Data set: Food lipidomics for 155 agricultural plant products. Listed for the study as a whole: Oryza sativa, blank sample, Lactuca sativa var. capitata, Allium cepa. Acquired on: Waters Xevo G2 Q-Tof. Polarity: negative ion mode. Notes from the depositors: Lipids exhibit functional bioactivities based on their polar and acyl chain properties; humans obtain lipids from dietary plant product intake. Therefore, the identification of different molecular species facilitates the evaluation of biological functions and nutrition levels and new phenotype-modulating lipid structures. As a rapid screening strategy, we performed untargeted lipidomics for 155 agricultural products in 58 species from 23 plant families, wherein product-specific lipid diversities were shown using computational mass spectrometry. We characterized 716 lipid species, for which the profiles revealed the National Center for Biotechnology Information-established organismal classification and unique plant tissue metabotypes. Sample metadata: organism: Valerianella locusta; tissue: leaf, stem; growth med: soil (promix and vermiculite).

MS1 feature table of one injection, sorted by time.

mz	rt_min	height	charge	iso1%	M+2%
144.879	11.05	3.9e2	-	-	-
697.480	11.05	3.3e2	-	-	-
123.056	11.05	2.7e2	-	-	-
938.529	11.05	4.9e2	-	-	-
257.820	11.05	2.7e2	-	-	-
318.717	11.05	2.2e2	-	-	-
139.006	11.05	2.2e2	-	-	-
150.069	11.06	1.9e2	-	-	-
221.846	11.06	3.5e2	-	-	-
136.053	11.06	3.3e2	-	-	-
134.036	11.06	2.4e2	-	-	-
123.054	11.06	2.3e2	-	-	-
148.051	11.06	2.3e2	-	-	-
219.847	11.06	6.1e2	-	-	-
951.514	11.06	3.8e2	-	-	-
187.941	11.06	3.8e2	-	-	-
320.720	11.08	4.8e2	-	-	-
142.883	11.08	3.4e2	-	-	-
137.008	11.08	2.8e2	-	-	-
937.522	11.08	2.4e2	-	-	-
127.053	11.09	4.8e2	-	-	-
219.844	11.09	3.6e2	-	-	-
183.871	11.09	2.4e2	-	-	-
197.807	11.10	4.7e2	-	-	-
937.536	11.10	3.1e2	-	-	-
159.978	11.10	1.9e2	-	-	-
136.052	11.10	4.2e2	-	-	-
669.450	11.11	6.1e2	-	-	-
697.488	11.11	4.3e2	-	-	-
144.921	11.11	1.9e2	-	-	-
320.718	11.12	5.7e2	-	-	-
197.809	11.12	5.0e2	-	-	-
195.815	11.13	4.1e2	-	-	-
150.070	11.13	3.6e2	-	-	-
279.919	11.13	2.7e2	-	-	-
322.716	11.13	4.4e2	-	-	-
938.534	11.13	2.4e2	-	-	-
127.054	11.14	3.3e2	-	-	-
146.963	11.14	2.8e2	-	-	-
221.844	11.14	2.2e2	-	-	-
